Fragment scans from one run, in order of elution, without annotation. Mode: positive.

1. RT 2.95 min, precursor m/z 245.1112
70.0265; 14
98.0264; 19
103.0216; 9
120.0507; 84
121.0534; 5
153.0406; 12
154.0480; 100
155.0517; 4
172.0887; 16
217.1143; 6
245.1119; 8

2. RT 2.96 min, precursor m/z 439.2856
70.0265; 19
86.0609; 14
98.0264; 5
116.0397; 17
126.0255; 5
183.1267; 100
184.1299; 14
211.1243; 82
212.1276; 12
229.1365; 34
230.1396; 5
324.2166; 9
326.1960; 17
439.2860; 4

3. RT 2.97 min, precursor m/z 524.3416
70.0265; 11
86.0608; 5
116.0399; 17
169.1095; 100
170.1128; 12
185.1426; 24
197.1073; 66
198.1106; 10
211.1244; 6
213.1402; 23
215.1195; 9
217.1145; 4
310.2003; 15
312.1796; 15

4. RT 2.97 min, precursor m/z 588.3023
70.0265; 10
199.0869; 39
217.1142; 33
218.1177; 6
227.0843; 61
228.0876; 9
229.1001; 26
245.1102; 17
247.1122; 11
326.1598; 6
344.1714; 100
345.1743; 22
491.2460; 9
588.3018; 8

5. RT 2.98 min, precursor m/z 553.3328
70.0268; 6
126.0255; 4
155.0925; 5
195.0917; 5
200.1187; 25
228.1161; 7
229.1368; 86
230.1399; 12
326.1962; 100
327.1993; 22

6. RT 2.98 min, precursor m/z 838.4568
183.1268; 12
230.0959; 31
245.1118; 12
252.1183; 12
337.2133; 60
338.2164; 11
365.2095; 66
366.2127; 14
577.2977; 9
594.3243; 100
595.3270; 34
609.3395; 28
610.3425; 10
838.4505; 84

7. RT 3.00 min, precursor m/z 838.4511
183.1266; 13
230.0955; 35
245.1115; 13
252.1183; 14
337.2132; 65
338.2162; 12
365.2094; 71
366.2129; 15
577.2970; 10
594.3241; 100
595.3271; 34
609.3395; 27
610.3419; 10
838.4503; 77

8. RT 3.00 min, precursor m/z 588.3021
70.0265; 16
183.1276; 8
199.0871; 41
215.1197; 11
217.1142; 38
227.0844; 65
228.0872; 9
229.1005; 28
229.1362; 14
245.1097; 18
247.1117; 13
344.1714; 100
345.1745; 20
491.2453; 9

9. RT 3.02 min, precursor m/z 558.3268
70.0265; 7
126.0256; 5
171.1256; 8
195.0916; 5
199.1232; 5
263.1237; 100
264.1270; 19
360.1824; 91
361.1855; 27

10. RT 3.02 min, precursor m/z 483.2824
70.0265; 13
86.0608; 6
183.1268; 19
211.1245; 19
215.1197; 100
216.1227; 13
230.0956; 5
294.1686; 5
308.1846; 15
312.1805; 5
316.1746; 5
391.2262; 8
409.2374; 9
426.2644; 5

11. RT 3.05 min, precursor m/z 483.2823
70.0265; 14
86.0608; 6
183.1269; 21
195.0920; 5
211.1245; 20
215.1199; 100
216.1230; 13
230.0962; 4
294.1688; 5
308.1848; 15
312.1801; 6
316.1752; 5
391.2265; 9
409.2372; 10

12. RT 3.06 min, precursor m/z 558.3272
70.0265; 9
126.0255; 6
171.1254; 8
195.0917; 5
199.1232; 4
263.1238; 100
264.1270; 19
360.1824; 87
361.1856; 23

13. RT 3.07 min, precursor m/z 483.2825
70.0264; 15
86.0609; 7
183.1267; 21
195.0916; 5
211.1242; 20
215.1197; 100
216.1227; 13
230.0955; 4
294.1685; 5
308.1850; 14
312.1797; 5
316.1750; 5
391.2264; 8
409.2371; 9

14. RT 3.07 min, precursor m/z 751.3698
136.0479; 17
166.0619; 27
169.1097; 26
197.1074; 31
209.0722; 15
233.1109; 34
261.1079; 54
263.1237; 85
326.1601; 60
360.1827; 30
461.2349; 21
489.2308; 100
490.2338; 30
751.3690; 79

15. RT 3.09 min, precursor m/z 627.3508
155.0560; 39
183.1270; 13
217.1146; 29
229.1368; 100
230.1399; 14
245.1118; 21
286.1628; 45
337.2133; 18
365.2098; 12
383.2211; 100
384.2243; 25
484.2888; 10
530.2955; 10
627.3508; 27

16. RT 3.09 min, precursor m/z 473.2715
70.0266; 18
120.0508; 10
183.1269; 6
217.1145; 37
218.1178; 7
229.1366; 100
230.1399; 16
245.1113; 9
376.2147; 4

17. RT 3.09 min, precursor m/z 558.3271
70.0266; 8
126.0258; 5
171.1256; 7
195.0916; 5
199.1231; 5
206.0975; 8
229.1372; 7
263.1237; 100
264.1271; 19
360.1823; 95
361.1857; 26

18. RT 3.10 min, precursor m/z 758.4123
199.0871; 9
217.1145; 18
227.0846; 28
229.1002; 6
245.1112; 13
247.1128; 5
268.1508; 10
344.1719; 100
345.1748; 20
387.2313; 4
491.2469; 8
588.3025; 36
589.3055; 14
758.4122; 9

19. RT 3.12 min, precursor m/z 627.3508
155.0560; 64
183.1270; 34
217.1145; 40
229.1368; 100
245.1120; 29
252.1185; 17
286.1628; 40
337.2134; 49
365.2097; 38
383.2211; 91
384.2241; 22
484.2882; 33
512.2845; 26
627.3508; 56

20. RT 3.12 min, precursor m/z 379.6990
70.0265; 37
72.0426; 22
118.0557; 21
120.0507; 19
143.0910; 26
171.0891; 22
183.0905; 18
199.0872; 35
217.1144; 100
227.0844; 43
229.1000; 22
245.1115; 54
268.1505; 26
344.1717; 23

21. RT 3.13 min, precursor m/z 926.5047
197.1076; 14
229.1370; 18
245.1013; 9
342.1719; 9
455.2608; 15
486.2678; 9
530.2956; 10
554.3325; 16
583.3237; 31
584.3268; 10
682.3949; 64
683.3979; 27
827.4359; 18
926.5051; 100

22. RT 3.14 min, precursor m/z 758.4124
199.0870; 10
217.1145; 19
227.0846; 29
229.1000; 7
229.1369; 5
245.1112; 13
247.1127; 5
268.1508; 10
344.1717; 100
345.1748; 20
491.2465; 7
588.3020; 30
589.3049; 12
758.4124; 8

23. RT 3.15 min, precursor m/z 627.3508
155.0561; 79
183.1269; 50
211.1245; 27
217.1147; 40
229.1369; 100
245.1118; 29
286.1625; 27
337.2132; 70
365.2099; 56
383.2211; 74
480.2780; 26
484.2883; 44
512.2842; 36
627.3506; 79

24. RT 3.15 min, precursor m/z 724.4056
155.0562; 22
183.1269; 27
211.1242; 16
217.1145; 16
245.1115; 20
252.1186; 21
337.2133; 90
338.2161; 18
365.2094; 100
366.2127; 22
480.2776; 99
481.2805; 29
609.3393; 20
724.4052; 44

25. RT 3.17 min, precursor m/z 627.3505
155.0560; 45
183.1269; 20
217.1145; 29
229.1367; 100
230.1400; 14
245.1118; 23
286.1624; 42
337.2131; 29
365.2099; 21
383.2210; 100
384.2242; 25
484.2881; 16
512.2839; 13
627.3503; 49

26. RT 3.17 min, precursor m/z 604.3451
110.0396; 16
116.0398; 13
166.0369; 100
183.1268; 62
211.1245; 60
229.1365; 14
249.1185; 17
251.1341; 23
261.1189; 20
277.1149; 15
279.1311; 68
326.1960; 27
376.1894; 25
489.2774; 18

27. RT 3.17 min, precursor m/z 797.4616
169.1097; 32
197.1075; 41
230.0956; 19
342.1712; 22
455.2613; 38
554.3323; 48
555.3331; 22
583.3237; 53
584.3256; 20
682.3942; 92
683.3974; 41
698.3898; 62
699.3933; 26
797.4606; 100

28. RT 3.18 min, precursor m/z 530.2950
70.0264; 13
120.0505; 8
127.0575; 37
155.0560; 49
156.0594; 5
183.1267; 5
217.1140; 4
229.1367; 100
230.1397; 16
284.1252; 8
302.1366; 4

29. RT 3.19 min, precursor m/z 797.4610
169.1098; 36
197.1077; 43
342.1718; 27
441.2445; 21
455.2609; 46
554.3326; 53
555.3336; 24
583.3243; 59
584.3251; 21
682.3944; 97
683.3976; 44
698.3900; 66
699.3931; 29
797.4603; 100

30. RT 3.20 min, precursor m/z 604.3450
110.0397; 18
116.0399; 19
166.0369; 100
183.1268; 72
211.1245; 62
229.1367; 49
249.1185; 22
251.1341; 25
261.1190; 22
277.1151; 20
279.1313; 66
326.1963; 28
376.1893; 25
489.2769; 17

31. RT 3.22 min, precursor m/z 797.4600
169.1096; 65
197.1074; 78
244.1124; 64
245.1042; 55
455.2606; 84
554.3323; 85
583.3238; 83
584.3154; 56
601.3339; 72
682.3935; 100
683.3864; 79
698.3898; 67
699.3807; 70
797.4589; 100

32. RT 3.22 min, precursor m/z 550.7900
70.0264; 9
136.0478; 20
155.0559; 14
183.1269; 15
213.0673; 15
217.1145; 14
230.0955; 100
231.0984; 13
235.1264; 17
245.1118; 12
252.1182; 11
263.1234; 10
337.2129; 37
365.2096; 26

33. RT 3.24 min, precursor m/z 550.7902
70.0266; 11
136.0475; 22
155.0559; 14
183.1267; 18
213.0678; 14
217.1147; 15
230.0957; 100
231.0981; 13
235.1266; 17
245.1116; 12
252.1180; 12
263.1240; 10
337.2128; 36
365.2091; 26

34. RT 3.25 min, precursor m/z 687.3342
70.0265; 7
167.0574; 7
183.1267; 7
212.0833; 15
217.0628; 19
229.1366; 100
230.1396; 13
282.0735; 11
288.1050; 8
309.1333; 6
440.2451; 20
441.2479; 6
534.2170; 14
685.3682; 28

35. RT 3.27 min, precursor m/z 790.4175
120.0507; 8
136.0478; 7
155.0560; 11
229.1368; 56
230.1401; 7
233.1112; 15
245.1120; 8
261.1081; 20
286.1628; 26
383.2211; 100
384.2243; 22
408.1851; 10
530.2953; 16
790.4176; 94

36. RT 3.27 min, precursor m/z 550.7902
70.0266; 14
136.0476; 26
155.0561; 18
183.1267; 27
213.0673; 17
217.1147; 18
230.0957; 100
231.0938; 13
235.1266; 20
245.1107; 15
252.1181; 13
263.1239; 13
337.2137; 41
365.2094; 29

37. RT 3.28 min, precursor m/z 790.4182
120.0508; 9
136.0479; 8
155.0561; 12
229.1370; 61
230.1400; 8
233.1110; 17
245.1120; 8
261.1082; 20
286.1629; 28
383.2212; 100
384.2241; 22
408.1850; 10
530.2957; 16
790.4179; 87

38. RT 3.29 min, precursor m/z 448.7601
72.0425; 19
116.0399; 84
120.0507; 58
171.1255; 88
195.0917; 31
199.1234; 22
217.1147; 45
226.1003; 18
227.0847; 41
245.1118; 61
342.1712; 100
343.1741; 25
358.2033; 24
427.2642; 42

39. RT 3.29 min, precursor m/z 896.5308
342.1711; 10
455.2608; 14
583.3234; 25
584.3252; 8
601.3348; 4
653.4033; 9
682.3914; 4
698.3893; 100
699.3923; 41
700.3953; 10
781.4636; 20
782.4674; 9
896.5287; 22

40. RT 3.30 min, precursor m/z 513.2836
70.0263; 56
169.1096; 46
197.1077; 51
199.0867; 84
217.1141; 47
227.0844; 100
229.1001; 40
245.1055; 78
283.1144; 48
342.1716; 61
344.1717; 90
427.2647; 35
441.2442; 37
455.2609; 79

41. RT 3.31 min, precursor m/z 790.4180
120.0506; 10
136.0478; 8
155.0562; 13
229.1369; 64
230.1401; 8
233.1111; 18
245.1121; 9
261.1083; 22
286.1630; 30
383.2215; 100
384.2245; 23
408.1854; 10
530.2955; 16
790.4180; 80

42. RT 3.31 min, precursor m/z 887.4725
183.1272; 6
233.1110; 6
252.1185; 6
261.1081; 7
337.2137; 28
365.2099; 40
366.2129; 8
480.2783; 48
481.2812; 12
627.3513; 9
744.4117; 6
772.4072; 13
773.4098; 6
887.4723; 100

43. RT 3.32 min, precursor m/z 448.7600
70.0265; 19
116.0399; 100
120.0507; 57
126.0256; 19
171.1258; 81
195.0919; 31
199.1233; 22
217.1148; 48
227.0848; 43
245.1116; 62
342.1712; 98
343.1738; 26
358.2033; 24
427.2645; 41

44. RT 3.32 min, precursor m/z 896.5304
342.1712; 11
455.2607; 16
456.2640; 4
583.3237; 26
584.3209; 11
653.4026; 10
654.4059; 5
682.3925; 4
698.3896; 100
699.3887; 51
700.3889; 15
781.4645; 21
782.4655; 11
896.5295; 20

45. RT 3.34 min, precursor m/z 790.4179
120.0509; 9
136.0478; 8
155.0563; 13
229.1369; 67
230.1401; 10
233.1109; 17
245.1119; 11
261.1084; 22
286.1629; 29
383.2213; 100
384.2242; 22
408.1846; 10
530.2951; 15
790.4169; 74

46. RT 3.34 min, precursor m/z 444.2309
70.0266; 34
116.0398; 100
120.0507; 18
136.0477; 41
155.0559; 40
183.1268; 25
217.1148; 32
229.1365; 19
233.1108; 23
245.1118; 31
252.1182; 16
261.1082; 25
337.2134; 28
399.1952; 17

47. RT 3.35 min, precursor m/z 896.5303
229.1367; 11
244.1126; 12
342.1717; 15
455.2612; 23
583.3242; 21
584.3102; 24
585.3120; 9
653.4014; 11
698.3889; 76
699.3773; 100
700.3796; 41
781.4653; 16
782.4563; 18
896.5287; 16

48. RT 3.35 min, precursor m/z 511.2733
70.0266; 73
116.0401; 52
120.0504; 34
171.1259; 23
183.1268; 20
215.1194; 20
217.1144; 43
229.1368; 19
245.1013; 56
255.1178; 20
283.1148; 100
284.1180; 20
342.1702; 26
455.2596; 24

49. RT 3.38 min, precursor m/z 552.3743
70.0264; 11
86.0608; 7
183.1268; 41
184.1300; 5
211.1244; 49
212.1273; 7
229.1366; 100
230.1399; 16
324.2167; 9
342.2289; 4
552.3740; 9

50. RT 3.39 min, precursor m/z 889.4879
217.1147; 10
229.1370; 28
245.1121; 10
263.1241; 9
286.1630; 11
360.1834; 8
365.2100; 8
383.2215; 100
384.2244; 21
480.2775; 7
627.3512; 37
628.3541; 14
887.4725; 13
889.4873; 24

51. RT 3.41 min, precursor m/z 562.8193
70.0264; 24
171.1255; 80
199.0869; 59
199.1233; 30
217.1145; 23
227.0844; 80
229.1003; 29
245.1098; 35
342.1711; 55
344.1716; 100
427.2649; 27
455.2602; 71
472.2878; 38
555.3278; 23

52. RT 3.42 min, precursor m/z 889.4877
217.1147; 10
229.1369; 29
245.1118; 11
263.1237; 9
286.1630; 12
360.1829; 8
365.2096; 6
383.2212; 100
384.2243; 21
399.1958; 6
627.3508; 35
628.3538; 14
887.4719; 9
889.4867; 24

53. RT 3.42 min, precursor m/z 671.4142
120.0504; 6
126.0258; 4
195.0917; 5
217.1148; 11
245.1115; 13
279.1559; 9
342.1713; 6
360.1826; 10
376.2149; 22
377.2178; 6
473.2716; 100
474.2749; 33
475.2777; 5

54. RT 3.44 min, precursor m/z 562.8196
70.0264; 36
120.0505; 25
171.1257; 87
199.0869; 63
199.1234; 33
227.0845; 85
229.1006; 33
229.1367; 32
245.1089; 42
342.1716; 52
344.1715; 100
427.2659; 28
455.2599; 70
472.2876; 32

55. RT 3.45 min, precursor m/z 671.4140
70.0264; 4
120.0508; 6
195.0916; 4
217.1144; 10
229.1365; 6
245.1112; 14
279.1565; 9
342.1705; 5
360.1827; 10
376.2148; 22
377.2184; 5
473.2716; 100
474.2749; 32
475.2771; 5

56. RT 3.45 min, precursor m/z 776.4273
211.1243; 14
215.1195; 15
229.1366; 32
230.0953; 26
244.1122; 27
245.0965; 100
246.0993; 13
296.1832; 12
326.1961; 17
583.3225; 31
584.3262; 12
707.4089; 12
725.4222; 24
774.3906; 15

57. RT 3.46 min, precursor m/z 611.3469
70.0267; 9
169.1097; 9
197.1075; 17
201.1023; 6
229.1363; 7
245.0965; 100
246.0997; 14
296.1837; 22
342.1709; 13
395.2575; 9
455.2605; 14
492.3141; 6
583.3239; 20
584.3264; 8

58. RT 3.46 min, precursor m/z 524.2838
130.0366; 25
155.0348; 27
169.0520; 68
181.0745; 48
215.1198; 87
225.1198; 51
226.1261; 18
266.1142; 32
282.1462; 82
283.1492; 16
310.1427; 100
311.1462; 23
395.2212; 52
411.1959; 39

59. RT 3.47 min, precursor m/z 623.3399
70.0264; 17
167.0574; 10
183.1271; 10
212.0833; 33
229.1366; 100
230.1394; 16
281.1354; 25
309.1329; 22
393.9630; 11
455.9828; 11
475.9896; 11
477.9856; 20
540.0038; 50
558.0147; 18

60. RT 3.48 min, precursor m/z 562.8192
70.0266; 50
171.1254; 75
199.0869; 55
199.1230; 33
217.1135; 33
227.0846; 78
229.1011; 36
229.1368; 53
230.0961; 43
245.1090; 41
342.1705; 43
344.1712; 100
455.2606; 59
561.2891; 49

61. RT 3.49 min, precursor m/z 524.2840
70.0266; 17
130.0367; 22
155.0349; 24
169.0520; 66
181.0744; 48
215.1194; 88
225.1200; 54
226.1252; 16
266.1131; 32
282.1462; 76
310.1426; 100
311.1459; 25
395.2213; 52
411.1960; 37

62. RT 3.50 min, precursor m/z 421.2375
70.0268; 8
151.0969; 100
152.1002; 12
179.0947; 28
207.0925; 96
208.0954; 13
215.1196; 29

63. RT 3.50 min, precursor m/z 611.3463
171.1256; 59
197.1077; 19
199.0869; 32
199.1231; 99
227.0846; 56
229.1001; 20
229.1374; 20
245.0975; 70
296.1844; 18
342.1711; 38
344.1714; 100
455.2601; 39
583.3232; 75
584.3262; 26

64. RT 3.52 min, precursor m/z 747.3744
70.0264; 9
86.0608; 7
116.0398; 9
211.1243; 7
233.1107; 100
234.1142; 15
261.1078; 44
262.1110; 8
279.1216; 11
372.1834; 9
376.1779; 26
377.1809; 6
420.2177; 6
469.2394; 14

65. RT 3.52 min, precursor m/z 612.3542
171.1255; 69
197.1077; 18
199.0871; 35
199.1231; 100
227.0846; 62
229.0994; 21
229.1364; 24
245.0987; 52
342.1714; 39
344.1715; 93
345.1744; 23
455.2604; 42
583.3224; 76
584.3259; 32

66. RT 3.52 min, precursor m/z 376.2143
91.0195; 7
106.0328; 28
116.0396; 6
118.0345; 20
174.1043; 100
175.1080; 15
180.0906; 4
217.1148; 27
218.1171; 4
231.1314; 26
232.1331; 5
259.1280; 6
263.1233; 44
264.1266; 7

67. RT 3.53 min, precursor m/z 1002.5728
217.1150; 8
229.1363; 33
245.1099; 10
286.1628; 10
326.1960; 10
365.2093; 9
383.2209; 100
384.2246; 19
480.2792; 8
620.3445; 8
627.3505; 45
628.3541; 16
790.4171; 16
1002.5712; 31

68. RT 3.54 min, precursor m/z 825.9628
199.0867; 13
227.0847; 32
230.0959; 24
244.1125; 19
296.1838; 18
331.1503; 15
344.1717; 100
345.1748; 19
583.3240; 44
584.3262; 16
626.3508; 17
707.4110; 25
725.4219; 48
726.4243; 20

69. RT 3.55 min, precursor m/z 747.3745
70.0264; 15
169.1096; 40
183.1265; 12
211.1246; 13
229.1367; 55
233.1109; 100
234.1139; 17
261.1079; 47
279.1234; 12
338.1245; 24
376.1783; 27
409.2021; 19
437.1968; 22
469.2399; 12

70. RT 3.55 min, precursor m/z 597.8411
116.0399; 41
142.0953; 45
199.0867; 42
211.1244; 34
227.0851; 69
244.1122; 42
247.1042; 37
255.0970; 37
283.0945; 45
342.1712; 67
344.1718; 100
455.2598; 53
583.3228; 83
584.3266; 31

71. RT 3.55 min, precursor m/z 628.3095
70.0268; 14
116.0398; 18
183.1266; 64
184.1293; 9
208.0158; 8
211.1243; 50
229.1363; 35
231.1060; 8
275.0995; 100
276.1031; 14
303.0962; 53
304.0999; 10
326.1955; 15
400.1550; 21

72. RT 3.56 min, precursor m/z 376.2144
70.0269; 13
106.0329; 36
110.0389; 11
116.0399; 14
118.0349; 28
120.0245; 14
120.0506; 13
174.1041; 100
175.1077; 22
217.1136; 37
231.1320; 35
263.1225; 45
274.0922; 14
330.1572; 23

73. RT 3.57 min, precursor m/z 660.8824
169.1096; 14
197.1076; 30
199.0870; 25
227.0841; 48
229.1000; 18
245.0985; 16
296.1841; 37
342.1711; 16
344.1717; 100
345.1750; 20
395.2581; 18
455.2608; 17
583.3233; 33
584.3256; 14

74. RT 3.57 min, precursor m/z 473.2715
118.0346; 30
145.0741; 8
174.1045; 90
175.1075; 15
215.0998; 54
215.1176; 55
216.1031; 10
231.1312; 100
232.1344; 19
243.0955; 10
259.1281; 49
260.1318; 10
360.1823; 45
361.1855; 12

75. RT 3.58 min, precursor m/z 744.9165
169.1096; 37
211.1246; 16
229.1367; 84
244.1128; 13
245.0995; 15
326.1953; 15
338.1244; 25
344.1708; 13
360.1834; 13
376.2148; 13
409.2018; 25
437.1977; 37
473.2716; 100
474.2739; 42

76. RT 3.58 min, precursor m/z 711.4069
183.1264; 26
199.0867; 22
211.1241; 23
227.0849; 45
229.1368; 73
244.1131; 34
245.0980; 21
326.1965; 41
344.1711; 100
345.1752; 21
383.2195; 20
397.2362; 20
496.3076; 27
583.3237; 34

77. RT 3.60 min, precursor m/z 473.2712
70.0265; 11
91.0199; 11
118.0344; 35
174.1042; 100
175.1079; 14
215.0998; 52
215.1172; 52
216.1208; 10
231.1310; 92
232.1346; 18
243.0958; 13
259.1282; 45
360.1823; 38
361.1849; 13

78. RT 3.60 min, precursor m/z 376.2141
91.0193; 8
106.0327; 26
118.0346; 21
174.1042; 100
175.1077; 14
217.1143; 28
218.1175; 4
231.1311; 25
232.1340; 4
259.1279; 7
263.1234; 46
264.1268; 8

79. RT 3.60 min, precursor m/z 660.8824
169.1097; 25
197.1076; 33
199.0867; 30
227.0840; 54
229.1001; 20
229.1367; 31
245.0973; 59
296.1835; 48
342.1718; 28
344.1716; 100
345.1754; 23
455.2596; 29
583.3229; 51
584.3250; 24

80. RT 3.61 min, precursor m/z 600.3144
70.0266; 12
116.0399; 19
183.1272; 53
211.1243; 36
229.1368; 28
230.0952; 9
245.1208; 22
247.1026; 100
248.1057; 17
263.1238; 10
275.0995; 48
276.1022; 8
326.1968; 14
372.1573; 14

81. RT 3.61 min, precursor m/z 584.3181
70.0262; 5
116.0400; 12
164.0212; 6
183.1269; 42
184.1293; 5
211.1246; 36
212.1279; 6
229.1364; 14
231.1064; 100
232.1087; 15
259.1033; 35
260.1067; 6
326.1960; 12
356.1609; 5

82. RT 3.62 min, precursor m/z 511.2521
130.0364; 14
227.0997; 100
228.1030; 18
229.1363; 9
255.0966; 85
256.0998; 17
283.0936; 18
284.0971; 4

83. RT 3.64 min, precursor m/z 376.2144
70.0270; 8
86.0606; 7
91.0198; 11
106.0328; 34
118.0345; 22
174.1047; 100
175.1088; 14
217.1144; 29
227.1005; 15
231.1308; 25
236.0638; 8
263.1227; 47
264.1266; 10
293.1020; 9

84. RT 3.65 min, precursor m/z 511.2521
130.0364; 14
227.0996; 100
228.1029; 18
229.1366; 8
255.0968; 82
256.0999; 17
283.0938; 17
284.0970; 4

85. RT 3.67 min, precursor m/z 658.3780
70.0265; 16
120.0508; 12
183.1275; 10
211.1254; 12
217.1147; 11
229.1365; 20
245.0973; 100
246.1009; 13
342.1715; 22
427.2656; 10
455.2607; 20
472.2903; 10
583.3238; 39
584.3246; 13

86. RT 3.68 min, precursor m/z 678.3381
116.0396; 9
183.1269; 52
184.1301; 6
211.1246; 44
212.1281; 6
229.1368; 10
258.0467; 21
325.1298; 100
326.1330; 20
326.1961; 18
327.1986; 4
353.1260; 45
354.1292; 10
450.1839; 8

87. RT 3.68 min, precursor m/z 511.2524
70.0261; 13
116.0400; 10
130.0364; 17
227.0996; 100
228.1027; 19
229.1368; 16
252.1331; 27
255.0970; 85
256.0998; 15
267.0731; 13
268.0573; 21
268.0911; 8
283.0942; 17
335.1396; 19

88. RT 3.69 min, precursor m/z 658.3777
70.0264; 14
116.0398; 15
183.1271; 19
211.1238; 14
217.1137; 13
229.1367; 48
245.0968; 100
246.0997; 14
326.1965; 14
342.1702; 21
344.1704; 16
455.2586; 23
583.3237; 35
584.3248; 15

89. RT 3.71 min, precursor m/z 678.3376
116.0399; 9
183.1270; 48
184.1303; 6
211.1244; 44
212.1276; 6
229.1367; 9
258.0466; 19
325.1298; 100
326.1327; 21
326.1963; 18
353.1262; 48
354.1298; 10
450.1828; 9

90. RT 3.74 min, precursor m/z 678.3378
70.0262; 5
116.0396; 12
183.1268; 55
184.1296; 6
211.1243; 46
212.1280; 6
229.1366; 15
258.0463; 19
325.1294; 100
326.1332; 21
326.1965; 19
353.1263; 47
354.1282; 10
450.1826; 8

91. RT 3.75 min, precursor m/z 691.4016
183.1267; 38
199.0863; 34
211.1242; 68
227.0845; 53
229.1370; 32
250.1028; 45
326.1960; 55
342.1713; 43
344.1713; 100
363.1933; 46
455.2605; 37
583.3229; 89
584.3263; 30
688.4041; 30

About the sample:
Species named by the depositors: Skin microbe isolates
Mass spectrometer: impact HD
Medium: TSB
Material: culture extract of skin isolate
Setting: human skin isolate
Extract: SPE HLB, 100% MeOH elution
Data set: Human Skin Microbiome Isolates
Keywords: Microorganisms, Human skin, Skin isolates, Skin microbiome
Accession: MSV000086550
